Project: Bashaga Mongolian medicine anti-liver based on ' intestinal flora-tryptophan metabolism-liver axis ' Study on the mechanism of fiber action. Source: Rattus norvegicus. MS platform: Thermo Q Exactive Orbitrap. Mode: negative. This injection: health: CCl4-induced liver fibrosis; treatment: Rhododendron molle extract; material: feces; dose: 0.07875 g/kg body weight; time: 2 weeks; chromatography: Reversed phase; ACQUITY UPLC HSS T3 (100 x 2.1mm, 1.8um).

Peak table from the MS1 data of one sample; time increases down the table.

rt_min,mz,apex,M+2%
10.17,174.0011,6.1e4,-
10.17,512.2989,5.1e4,-
10.17,226.8298,4.6e4,-
10.21,444.3117,5.8e5,-
10.21,582.3212,3.0e5,-
10.21,482.3957,2.8e5,-
10.21,607.4577,2.2e5,-
10.21,461.3272,1.9e5,-
10.21,621.4367,1.9e5,-
10.21,462.1202,1.8e5,-
10.21,375.1479,1.2e5,-
10.21,406.1450,1.2e5,-
10.21,116.9238,1.0e5,-
10.21,966.5746,6.4e4,-
10.21,629.4392,5.9e4,-
10.21,535.3096,5.9e4,-
10.21,763.5367,5.2e4,-
10.21,229.9156,5.0e4,-
10.21,384.9354,4.5e4,-
10.21,393.1375,4.3e4,-
10.25,445.3190,4.0e5,-
10.25,356.2055,3.0e5,-
10.25,507.2728,2.0e5,-
10.25,371.1532,1.9e5,-
10.25,409.3432,1.7e5,-
10.25,391.3060,1.5e5,-
10.25,447.3478,1.2e5,-
10.25,411.1456,9.5e4,-
10.25,382.2960,9.3e4,-
10.25,447.3157,9.3e4,-
10.25,407.2026,7.4e4,-
10.25,639.4821,4.6e4,-
10.25,564.4370,4.4e4,-
10.28,353.2309,5.1e5,-
10.28,385.1689,4.3e5,-
10.28,410.2733,2.3e5,-
10.28,440.2108,1.8e5,-
10.28,352.2854,1.3e5,-
10.28,473.2907,1.3e5,-
10.28,459.3482,1.1e5,-
10.28,609.4721,7.6e4,-
10.28,408.2729,7.2e4,-
10.28,409.2763,4.0e4,-
10.32,473.3270,5.5e5,-
10.32,453.1952,1.8e5,-
10.32,457.3323,1.4e5,-
10.32,370.2210,1.3e5,-
10.32,218.8520,8.3e4,-
10.32,274.8853,7.3e4,-
10.32,323.8132,5.6e4,-
10.32,340.1712,5.5e4,-
10.32,306.8230,5.4e4,-
10.32,157.9697,4.3e4,-
10.32,162.9127,4.0e4,-
10.35,461.3635,9.5e4,-
10.35,415.3218,9.1e4,-
10.35,285.8413,5.6e4,-
10.35,195.1384,4.7e4,-
10.35,378.7535,4.7e4,-
10.35,200.8507,4.5e4,-
10.35,587.4313,4.3e4,-
10.39,509.2883,4.5e5,-
10.39,339.1268,3.5e5,-
10.39,412.1044,2.8e5,-
10.39,346.1006,2.6e5,-
10.39,325.1323,2.2e5,-
10.39,473.3634,1.9e5,-
10.39,463.2827,1.6e5,-
10.39,495.0392,1.6e5,-
10.39,356.1298,1.5e5,-
10.39,160.9345,1.1e5,-
10.39,329.0282,9.6e4,-
10.39,573.2880,9.4e4,-
10.39,257.8462,8.9e4,-
10.39,540.2176,7.4e4,-
10.39,492.3443,7.3e4,-
10.39,116.9335,6.2e4,-
10.39,788.9738,5.1e4,-
10.39,243.9678,2.8e4,-
10.39,539.3372,2.7e4,-
10.42,118.9256,5.2e5,-
10.42,453.3949,3.7e5,-
10.42,347.2260,2.7e5,-
10.42,106.0397,2.2e5,-
10.42,760.5177,1.5e5,-
10.42,663.3566,1.2e5,-
10.42,762.5332,1.0e5,-
10.42,174.8862,7.3e4,-
10.42,427.1787,6.3e4,-
10.42,519.0725,6.1e4,-
10.42,342.8725,5.9e4,-
10.42,533.2917,5.8e4,-
10.42,238.8353,5.7e4,-
10.42,130.0400,5.3e4,-
10.42,588.4664,4.9e4,-
10.42,145.0500,4.5e4,-
10.42,517.0754,4.4e4,-
10.42,291.8755,2.8e4,-
10.46,338.2701,5.6e5,-
10.46,256.8461,4.2e5,-
